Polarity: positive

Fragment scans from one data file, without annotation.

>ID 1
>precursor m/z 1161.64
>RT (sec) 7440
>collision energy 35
(1049.37 1000) (1042.84 733) (1094.12 676) (1142.31 630) (1144.85 517) (981.71 492)
(938.88 487) (1151.40 453) (991.00 427) (1143.16 417) (1052.87 349) (1018.41 348)
(654.49 323) (957.63 315) (1145.74 240) (965.75 204) (813.05 173) (1017.74 172)
(1045.20 167) (1038.72 167) (1143.91 153) (1026.60 144)

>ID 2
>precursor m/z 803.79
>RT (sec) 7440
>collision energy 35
(788.52 1000) (785.71 528) (790.29 182) (786.43 175) (789.31 143) (791.76 103)
(784.97 103) (787.44 85) (783.56 81) (728.23 78) (761.29 68) (741.95 66)
(739.29 65) (730.35 63) (560.67 60) (738.05 57) (792.64 52) (791.15 47)
(803.58 42) (794.99 42) (654.79 41) (658.07 40)

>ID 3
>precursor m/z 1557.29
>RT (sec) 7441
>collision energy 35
(1489.49 1000) (1476.26 720) (1538.58 696) (1474.94 396) (1471.91 378) (1544.90 326)
(1414.43 317) (719.21 279) (1131.13 263) (1436.72 219) (1361.93 184) (1443.13 162)
(1480.93 116) (681.44 98) (1193.50 90) (1083.74 84) (1034.54 82) (1491.08 78)
(832.72 71) (915.37 70) (1102.37 69) (1043.98 69)

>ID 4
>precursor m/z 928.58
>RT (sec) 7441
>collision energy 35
(915.29 1000) (917.11 955) (715.05 562) (910.66 488) (836.07 471) (913.95 433)
(656.89 351) (860.94 345) (568.53 335) (859.09 335) (868.42 318) (798.88 311)
(862.73 302) (687.62 287) (913.25 249) (676.07 243) (771.62 241) (854.62 218)
(805.77 214) (710.57 187) (916.39 183) (866.22 175)

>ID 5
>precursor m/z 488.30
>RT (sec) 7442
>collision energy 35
(443.24 1000)

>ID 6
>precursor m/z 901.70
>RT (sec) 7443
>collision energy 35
(888.62 1000) (885.83 532) (901.92 491) (811.11 316) (856.58 269) (887.30 243)
(775.21 239) (884.74 216) (819.26 200) (743.02 199) (831.90 193) (735.64 189)
(883.84 179) (815.93 172) (520.70 165) (651.30 164) (837.64 160) (777.59 150)
(832.97 141) (769.90 126) (640.48 123) (579.06 121)

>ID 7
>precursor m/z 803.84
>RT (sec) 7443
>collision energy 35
(788.51 1000) (786.00 522) (790.14 129) (784.95 91) (787.07 74) (783.45 51)
(791.63 50) (792.55 43) (561.30 43)

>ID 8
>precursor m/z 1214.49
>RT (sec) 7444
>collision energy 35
(919.12 1000) (1200.72 457) (867.92 449) (1194.91 437) (1033.66 411) (1024.63 394)
(998.13 376) (793.48 369) (1196.91 353) (1121.43 342) (1014.96 320) (1143.36 267)
(1014.29 253) (1149.20 236) (1101.55 233) (1197.84 215) (1018.55 204) (1195.86 186)
(1205.05 183) (1128.33 150) (957.01 149) (1090.56 147)

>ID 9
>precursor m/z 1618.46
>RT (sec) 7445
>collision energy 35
(1552.66 1000) (1599.47 767) (1056.60 754) (1544.17 682) (1427.26 662) (1445.78 580)
(1442.83 520) (1542.62 364) (1497.38 351) (851.53 282) (1377.88 272) (1532.98 265)
(1189.90 241) (1240.20 235) (1406.52 230) (1160.86 205) (1547.14 177) (1543.35 171)
(1123.34 162) (493.58 154) (1601.03 154) (1263.15 146)

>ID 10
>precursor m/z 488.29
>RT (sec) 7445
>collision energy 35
(443.16 1000)

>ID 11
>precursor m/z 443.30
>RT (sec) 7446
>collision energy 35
(306.95 1000) (243.02 354) (425.14 282) (251.27 193) (323.22 167) (133.01 125)
(198.99 121) (259.11 60) (169.08 51) (229.11 48) (434.68 45) (309.01 41)

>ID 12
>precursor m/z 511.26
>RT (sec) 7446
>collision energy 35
(493.39 1000) (492.42 726) (256.34 690) (501.70 554) (450.29 500) (451.32 454)
(510.93 424) (455.23 379) (377.17 309) (447.28 283) (328.10 281) (440.50 257)
(494.22 251) (468.76 226) (469.64 221) (497.87 214) (436.82 213) (444.03 212)
(310.32 212) (382.99 204) (363.19 198) (467.47 198)
